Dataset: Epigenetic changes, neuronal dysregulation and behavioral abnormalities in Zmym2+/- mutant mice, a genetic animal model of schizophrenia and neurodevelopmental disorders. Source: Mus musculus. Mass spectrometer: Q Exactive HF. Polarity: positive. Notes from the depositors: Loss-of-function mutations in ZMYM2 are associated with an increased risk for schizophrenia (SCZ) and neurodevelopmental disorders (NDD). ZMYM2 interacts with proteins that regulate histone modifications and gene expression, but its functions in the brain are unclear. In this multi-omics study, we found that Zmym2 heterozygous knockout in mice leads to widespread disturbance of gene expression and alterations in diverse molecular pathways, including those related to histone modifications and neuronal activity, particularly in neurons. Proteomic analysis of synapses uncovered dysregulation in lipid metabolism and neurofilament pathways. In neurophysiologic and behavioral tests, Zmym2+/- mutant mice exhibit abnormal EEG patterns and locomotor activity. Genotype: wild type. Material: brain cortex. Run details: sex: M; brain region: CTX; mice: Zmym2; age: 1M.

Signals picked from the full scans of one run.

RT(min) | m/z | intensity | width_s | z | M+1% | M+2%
3.95 | 326.251 | 3.5e5 | 6 | - | - | -
3.96 | 175.023 | 4.4e5 | 4 | - | - | -
3.96 | 631.122 | 8.5e5 | 5 | 1 | 21 | -
3.97 | 325.248 | 1.3e6 | 9 | - | - | -
3.97 | 119.061 | 3.6e5 | 9 | - | - | -
3.97 | 556.441 | 3.1e5 | 7 | - | - | -
3.98 | 125.090 | 5.9e5 | 30 | - | - | -
4.00 | 89.060 | 1.4e6 | 4 | - | - | -
4.01 | 123.443 | 2.6e5 | 11 | - | - | -
4.01 | 168.123 | 2.4e6 | 3 | - | - | -
4.02 | 196.170 | 1.3e6 | 8 | - | - | -
4.02 | 158.027 | 3.8e5 | 31 | - | - | -
4.03 | 80.049 | 7.0e5 | 3 | - | - | -
4.03 | 198.185 | 2.1e6 | 8 | - | - | -
4.03 | 149.074 | 4.8e5 | 13 | - | - | -
4.04 | 89.060 | 1.6e6 | 2 | - | - | -
4.04 | 210.142 | 1.2e6 | 9 | - | - | -
4.04 | 123.064 | 7.1e5 | 6 | - | - | -
4.05 | 159.083 | 6.8e5 | 1 | - | - | -
4.05 | 254.196 | 3.9e5 | 10 | - | - | -
4.05 | 279.137 | 3.0e5 | 12 | - | - | -
4.06 | 243.170 | 5.1e5 | 9 | - | - | -
4.06 | 267.180 | 9.4e5 | 2 | - | - | -
4.07 | 125.071 | 1.5e6 | 13 | - | - | -
4.07 | 345.238 | 4.8e5 | 11 | - | - | -
4.07 | 226.165 | 6.2e5 | 13 | 1 | 14 | -
4.08 | 130.086 | 2.6e5 | 13 | - | - | -
4.08 | 133.086 | 1.5e6 | 7 | - | - | -
4.09 | 89.060 | 1.6e6 | 3 | - | - | -
4.09 | 166.098 | 1.3e6 | 2 | - | - | -
4.09 | 191.128 | 2.9e5 | 12 | - | - | -
4.09 | 159.082 | 5.9e5 | 4 | - | - | -
4.10 | 133.086 | 1.4e6 | 3 | - | - | -
4.10 | 210.142 | 1.2e6 | 3 | - | - | -
4.10 | 196.155 | 4.6e5 | 8 | 1 | 12 | 8
4.11 | 196.170 | 1.3e6 | 12 | - | - | -
4.11 | 173.079 | 7.6e5 | 7 | 1 | 9 | -
4.12 | 100.076 | 2.6e6 | 6 | - | - | -
4.12 | 89.060 | 1.6e6 | 3 | - | - | -
4.12 | 112.057 | 2.5e5 | 11 | - | - | -
4.13 | 166.098 | 1.5e6 | 3 | - | - | -
4.13 | 158.081 | 1.6e6 | 9 | - | - | -
4.14 | 191.049 | 8.9e5 | 6 | - | - | -
4.14 | 86.060 | 4.7e5 | 5 | - | - | -
4.14 | 100.076 | 2.4e6 | 2 | - | - | -
4.14 | 166.098 | 1.4e6 | 1 | - | - | -
4.16 | 204.087 | 4.1e5 | 2 | - | - | -
4.16 | 140.107 | 3.8e5 | 16 | - | - | -
4.16 | 139.050 | 4.7e5 | 2 | - | - | -
4.16 | 250.093 | 1.6e6 | 10 | - | - | -
4.16 | 166.098 | 1.4e6 | 2 | - | - | -
4.17 | 86.060 | 4.8e5 | 2 | 1 | 8 | -
4.17 | 158.027 | 3.5e5 | 3 | - | - | -
4.17 | 144.066 | 3.2e5 | 3 | - | - | -
4.18 | 139.050 | 6.8e5 | 1 | - | - | -
4.18 | 268.175 | 4.9e5 | 10 | - | - | -
4.19 | 125.071 | 2.0e6 | 7 | - | - | -
4.19 | 86.060 | 5.1e5 | 5 | - | - | -
4.20 | 198.185 | 2.3e6 | 13 | - | - | -
4.20 | 284.207 | 1.9e6 | 12 | 1 | 14 | 1
4.20 | 100.076 | 2.3e6 | 2 | - | - | -
4.20 | 139.050 | 7.8e5 | 2 | - | - | -
4.20 | 191.049 | 6.8e5 | 10 | 1 | 11 | -
4.21 | 158.027 | 3.8e5 | 2 | - | - | -
4.23 | 139.050 | 8.0e5 | 2 | 1 | 7 | -
4.24 | 600.468 | 3.1e5 | 8 | - | - | -
4.24 | 204.087 | 7.3e5 | 5 | - | - | -
4.24 | 144.066 | 5.4e5 | 5 | - | - | -
4.24 | 270.191 | 3.5e5 | 10 | 1 | 16 | -
4.24 | 132.077 | 2.7e5 | 5 | - | - | -
4.24 | 125.071 | 2.0e6 | 3 | - | - | -
4.24 | 121.040 | 3.0e5 | 8 | - | - | -
4.25 | 207.124 | 2.8e5 | 19 | - | - | -
4.25 | 155.082 | 2.8e5 | 29 | - | - | -
4.25 | 199.189 | 2.7e5 | 2 | - | - | -
4.26 | 100.076 | 2.6e6 | 1 | - | - | -
4.27 | 166.098 | 1.6e6 | 6 | 1 | 10 | -
4.27 | 223.988 | 5.3e5 | 49 | - | - | -
4.27 | 325.222 | 3.1e5 | 11 | - | - | -
4.27 | 196.170 | 1.3e6 | 1 | - | - | -
4.27 | 342.248 | 8.8e5 | 10 | 1 | 16 | -
4.27 | 226.069 | 4.4e5 | 5 | 1 | 9 | -
4.27 | 140.107 | 3.7e5 | 3 | - | - | -
4.27 | 195.123 | 2.7e6 | 1 | 1 | 18 | -
4.27 | 158.045 | 7.0e5 | 1 | - | - | -
4.28 | 100.076 | 2.5e6 | 2 | - | - | -
4.28 | 144.066 | 6.2e5 | 6 | 1 | 7 | -
4.28 | 86.060 | 5.5e5 | 13 | - | - | -
4.28 | 133.061 | 5.0e5 | 8 | - | - | -
4.29 | 204.087 | 9.3e5 | 3 | 1 | 8 | -
4.29 | 115.051 | 4.0e5 | 7 | - | - | -
4.30 | 166.098 | 1.5e6 | 2 | - | - | -
4.31 | 124.059 | 1.2e6 | 2 | - | - | -
4.31 | 204.087 | 7.4e5 | 1 | - | - | -
4.31 | 133.086 | 5.5e5 | 2 | - | - | -
4.31 | 198.185 | 2.3e6 | 4 | 1 | 15 | -
4.31 | 196.170 | 1.3e6 | 15 | - | - | -
4.32 | 130.050 | 2.6e6 | 1 | - | - | -
4.32 | 206.103 | 3.6e5 | 10 | 1 | 12 | -
4.32 | 116.035 | 1.0e6 | 2 | - | - | -
4.33 | 124.059 | 7.9e5 | 2 | - | - | -
4.33 | 100.076 | 2.5e6 | 4 | - | - | -
4.34 | 361.274 | 9.4e5 | 3 | 1 | 28 | -
4.34 | 212.149 | 2.0e6 | 3 | - | - | -
4.34 | 133.086 | 7.3e5 | 2 | - | - | -
4.34 | 148.061 | 6.9e5 | 3 | 1 | 10 | -
4.35 | 125.071 | 1.2e6 | 11 | - | - | -
4.35 | 70.029 | 6.4e5 | 2 | - | - | -
4.36 | 214.011 | 1.6e6 | 2 | - | - | -
4.36 | 89.060 | 6.4e5 | 3 | - | - | -
4.37 | 176.051 | 9.1e5 | 2 | - | - | -
4.37 | 197.127 | 4.4e5 | 8 | - | - | -
4.38 | 177.112 | 5.4e5 | 10 | - | - | -
4.38 | 240.181 | 4.4e5 | 8 | - | - | -
4.38 | 126.092 | 4.4e5 | 45 | - | - | -
4.38 | 158.041 | 4.3e5 | 4 | - | - | -
4.39 | 176.052 | 1.6e6 | 3 | - | - | -
4.39 | 134.042 | 6.4e5 | 7 | - | - | -
4.39 | 158.027 | 6.3e5 | 10 | - | - | -
4.39 | 158.049 | 4.0e5 | 2 | - | - | -
4.39 | 176.059 | 1.5e6 | 10 | - | - | -
4.39 | 133.086 | 1.0e6 | 8 | 1 | 8 | -
4.39 | 89.060 | 6.9e5 | 5 | - | - | -
4.40 | 125.091 | 4.6e5 | 30 | - | - | -
4.40 | 604.241 | 2.7e5 | 5 | 1 | 39 | -
4.41 | 212.149 | 2.4e6 | 4 | - | - | -
4.41 | 70.029 | 9.6e5 | 3 | - | - | -
4.41 | 212.053 | 1.8e6 | 2 | - | - | -
4.41 | 176.060 | 1.8e6 | 5 | 1 | 20 | -
4.41 | 582.259 | 3.7e5 | 7 | 1 | 35 | -
4.41 | 176.064 | 3.7e5 | 3 | - | - | -
4.42 | 172.061 | 2.4e6 | 4 | - | - | -
4.42 | 74.024 | 1.1e6 | 5 | - | - | -
4.42 | 136.062 | 5.9e5 | 8 | 1 | 11 | -
4.42 | 123.092 | 5.8e5 | 15 | - | - | -
4.42 | 154.061 | 4.8e5 | 8 | - | - | -
4.42 | 286.103 | 3.6e5 | 6 | - | - | -
4.42 | 198.043 | 2.9e5 | 4 | - | - | -
4.42 | 176.099 | 2.7e5 | 8 | - | - | -
4.42 | 118.087 | 2.7e5 | 22 | - | - | -
4.42 | 176.051 | 1.4e6 | 4 | - | - | -
4.42 | 153.041 | 2.8e5 | 3 | - | - | -
4.43 | 405.023 | 5.5e5 | 12 | - | - | -
4.43 | 140.107 | 4.4e5 | 20 | - | - | -
4.43 | 195.119 | 2.9e5 | 1 | - | - | -
4.44 | 100.076 | 2.7e6 | 7 | - | - | -
4.44 | 212.053 | 2.6e6 | 2 | - | - | -
4.44 | 148.061 | 2.2e6 | 2 | 1 | 9 | -
4.44 | 212.149 | 2.1e6 | 3 | 1 | 14 | -
4.44 | 178.062 | 4.5e5 | 3 | - | - | -
4.45 | 177.053 | 7.6e5 | 11 | - | - | -
4.45 | 312.004 | 7.4e5 | 18 | - | - | -
4.46 | 214.011 | 2.4e6 | 11 | - | - | -
4.46 | 254.033 | 2.0e6 | 8 | 1 | 7 | -
4.46 | 373.085 | 9.6e5 | 11 | 1 | 16 | -
4.46 | 351.103 | 7.1e5 | 9 | 1 | 18 | -
4.46 | 236.022 | 4.4e5 | 7 | - | - | -
4.46 | 148.061 | 2.4e6 | 2 | - | - | -
4.46 | 178.060 | 2.4e6 | 6 | 1 | 6 | -
4.46 | 153.066 | 1.4e6 | 4 | 1 | 9 | -
4.46 | 70.029 | 1.3e6 | 3 | - | - | -
4.46 | 339.289 | 8.6e5 | 3 | 1 | 24 | -
4.46 | 74.024 | 8.0e5 | 2 | - | - | -
4.46 | 400.020 | 5.6e5 | 11 | - | - | -
4.46 | 98.024 | 4.9e5 | 5 | - | - | -
4.46 | 337.274 | 2.7e5 | 2 | - | - | -
4.46 | 159.042 | 2.9e5 | 9 | - | - | -
4.47 | 575.069 | 2.9e5 | 10 | - | - | -
4.49 | 74.024 | 7.7e5 | 4 | - | - | -
4.49 | 153.066 | 1.2e6 | 1 | - | - | -
4.49 | 70.029 | 9.5e5 | 3 | - | - | -
4.50 | 114.092 | 3.0e5 | 15 | - | - | -
4.50 | 148.061 | 2.1e6 | 1 | - | - | -
4.50 | 153.041 | 3.8e5 | 7 | - | - | -
4.51 | 118.065 | 6.2e5 | 18 | - | - | -
4.51 | 141.001 | 4.8e5 | 18 | - | - | -
4.52 | 114.067 | 9.7e5 | 23 | - | - | -
4.52 | 285.083 | 3.6e5 | 8 | - | - | -
4.52 | 151.097 | 3.0e5 | 3 | - | - | -
4.53 | 148.061 | 2.7e6 | 2 | - | - | -
4.53 | 125.071 | 1.4e6 | 2 | - | - | -
4.53 | 276.015 | 1.3e6 | 12 | - | - | -
4.53 | 176.060 | 1.3e6 | 2 | - | - | -
4.53 | 84.044 | 9.5e5 | 12 | - | - | -
4.53 | 104.071 | 6.9e5 | 18 | - | - | -
4.53 | 254.168 | 6.6e5 | 9 | 1 | 11 | -
4.53 | 132.077 | 6.0e5 | 22 | - | - | -
4.53 | 118.087 | 5.1e5 | 8 | - | - | -
4.53 | 147.077 | 4.7e5 | 19 | - | - | -
4.53 | 102.055 | 3.1e5 | 9 | - | - | -
4.53 | 220.082 | 2.8e5 | 6 | - | - | -
4.53 | 100.076 | 2.8e6 | 4 | 1 | 7 | -
4.53 | 132.102 | 2.9e5 | 48 | - | - | -
4.55 | 216.086 | 8.3e5 | 17 | - | - | -
4.55 | 148.061 | 2.2e6 | 6 | - | - | -
4.56 | 173.129 | 3.6e5 | 6 | - | - | -
4.56 | 270.191 | 2.3e6 | 8 | 1 | 12 | -
4.57 | 100.076 | 2.5e6 | 3 | - | - | -
4.57 | 123.056 | 2.6e6 | 2 | - | - | -
4.57 | 213.057 | 4.2e5 | 9 | - | - | -
